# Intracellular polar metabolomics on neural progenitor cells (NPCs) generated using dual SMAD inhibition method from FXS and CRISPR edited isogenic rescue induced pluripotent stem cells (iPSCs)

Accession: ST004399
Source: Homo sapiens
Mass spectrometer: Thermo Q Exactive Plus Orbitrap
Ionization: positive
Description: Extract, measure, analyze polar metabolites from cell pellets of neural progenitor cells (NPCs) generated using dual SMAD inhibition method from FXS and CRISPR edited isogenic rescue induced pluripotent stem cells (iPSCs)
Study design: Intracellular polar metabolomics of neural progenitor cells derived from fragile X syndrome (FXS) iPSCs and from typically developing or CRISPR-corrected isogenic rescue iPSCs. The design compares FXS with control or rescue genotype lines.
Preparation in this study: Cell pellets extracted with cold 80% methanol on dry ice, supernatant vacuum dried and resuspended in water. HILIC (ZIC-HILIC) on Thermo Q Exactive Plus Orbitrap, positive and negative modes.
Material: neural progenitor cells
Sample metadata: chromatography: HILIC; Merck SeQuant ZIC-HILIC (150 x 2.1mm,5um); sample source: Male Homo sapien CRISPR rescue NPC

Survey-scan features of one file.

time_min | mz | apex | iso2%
5.20 | 238.118 | 6.0e4 | -
5.20 | 189.159 | 5.3e4 | -
5.22 | 180.087 | 5.8e4 | -
5.22 | 205.097 | 5.1e4 | -
5.22 | 180.065 | 4.8e4 | -
5.24 | 203.102 | 1.3e5 | -
5.24 | 206.092 | 6.4e4 | -
5.24 | 193.108 | 6.0e4 | -
5.24 | 241.118 | 5.5e4 | -
5.27 | 130.050 | 3.6e5 | -
5.27 | 150.077 | 1.9e5 | -
5.27 | 174.076 | 1.4e5 | -
5.27 | 192.113 | 1.4e5 | -
5.27 | 223.165 | 1.2e5 | -
5.27 | 262.164 | 1.1e5 | -
5.27 | 230.102 | 9.2e4 | -
5.27 | 135.092 | 7.8e4 | -
5.27 | 196.108 | 6.0e4 | -
5.27 | 154.072 | 5.3e4 | -
5.27 | 225.087 | 5.2e4 | -
5.27 | 236.072 | 5.2e4 | -
5.27 | 250.987 | 4.8e4 | -
5.29 | 176.066 | 8.8e4 | -
5.29 | 119.060 | 7.7e4 | -
5.29 | 122.077 | 6.0e4 | -
5.29 | 280.983 | 5.8e4 | -
5.29 | 112.112 | 5.5e4 | -
5.32 | 144.102 | 2.7e5 | -
5.32 | 144.113 | 1.6e5 | -
5.32 | 339.373 | 1.4e5 | -
5.32 | 179.081 | 1.1e5 | -
5.32 | 164.082 | 9.0e4 | -
5.32 | 332.331 | 9.0e4 | -
5.32 | 107.967 | 8.0e4 | -
5.32 | 177.066 | 6.4e4 | -
5.32 | 130.106 | 5.9e4 | -
5.34 | 150.077 | 2.2e5 | -
5.34 | 148.087 | 1.2e5 | -
5.34 | 128.082 | 1.1e5 | -
5.34 | 210.079 | 7.6e4 | -
5.34 | 198.112 | 5.9e4 | -
5.34 | 541.262 | 5.8e4 | -
5.34 | 150.091 | 5.7e4 | -
5.36 | 132.149 | 7.8e4 | -
5.39 | 70.066 | 2.8e5 | -
5.39 | 91.055 | 2.2e5 | -
5.39 | 168.076 | 1.6e5 | -
5.39 | 167.118 | 1.1e5 | -
5.39 | 316.189 | 1.0e5 | -
5.39 | 245.149 | 8.9e4 | -
5.39 | 421.174 | 6.8e4 | -
5.39 | 156.065 | 4.8e4 | -
5.41 | 141.051 | 7.2e4 | -
5.41 | 128.090 | 7.0e4 | -
5.44 | 252.048 | 1.9e5 | -
5.44 | 759.266 | 1.8e5 | -
5.44 | 299.174 | 1.6e5 | -
5.44 | 154.086 | 1.4e5 | -
5.44 | 193.154 | 1.2e5 | -
5.44 | 227.139 | 1.2e5 | -
5.44 | 184.144 | 7.5e4 | -
5.44 | 183.076 | 6.8e4 | -
5.46 | 76.076 | 4.4e5 | -
5.46 | 110.071 | 3.7e5 | -
5.46 | 162.076 | 3.6e5 | -
5.46 | 710.273 | 2.9e5 | -
5.46 | 251.054 | 1.7e5 | -
5.46 | 328.209 | 1.6e5 | -
5.46 | 212.139 | 1.5e5 | -
5.46 | 137.107 | 8.4e4 | -
5.48 | 219.097 | 4.4e5 | -
5.48 | 836.375 | 2.2e5 | -
5.51 | 533.124 | 3.7e5 | -
5.51 | 506.202 | 2.4e5 | -
5.51 | 81.920 | 1.5e5 | -
5.53 | 115.075 | 4.5e5 | -
5.53 | 607.739 | 2.8e5 | -
5.53 | 374.160 | 2.7e5 | -
5.53 | 409.183 | 2.5e5 | -
5.53 | 235.074 | 2.4e5 | -
5.53 | 535.119 | 2.1e5 | -
5.53 | 302.114 | 1.9e5 | -
5.53 | 760.359 | 1.4e5 | -
5.53 | 214.099 | 1.3e5 | -
5.53 | 432.183 | 1.2e5 | -
5.53 | 197.092 | 1.1e5 | -
5.55 | 239.082 | 4.5e5 | -
5.55 | 99.091 | 4.3e5 | -
5.55 | 299.043 | 3.4e5 | -
5.55 | 263.083 | 3.1e5 | -
5.55 | 239.055 | 3.1e5 | -
5.55 | 199.090 | 2.7e5 | -
5.55 | 452.189 | 2.1e5 | -
5.55 | 242.098 | 1.7e5 | -
5.55 | 79.478 | 1.4e5 | -
5.55 | 317.083 | 1.0e5 | -
5.58 | 735.275 | 2.5e5 | -
5.58 | 119.300 | 1.6e5 | -
5.58 | 85.029 | 1.3e5 | -
5.58 | 318.079 | 1.2e5 | -
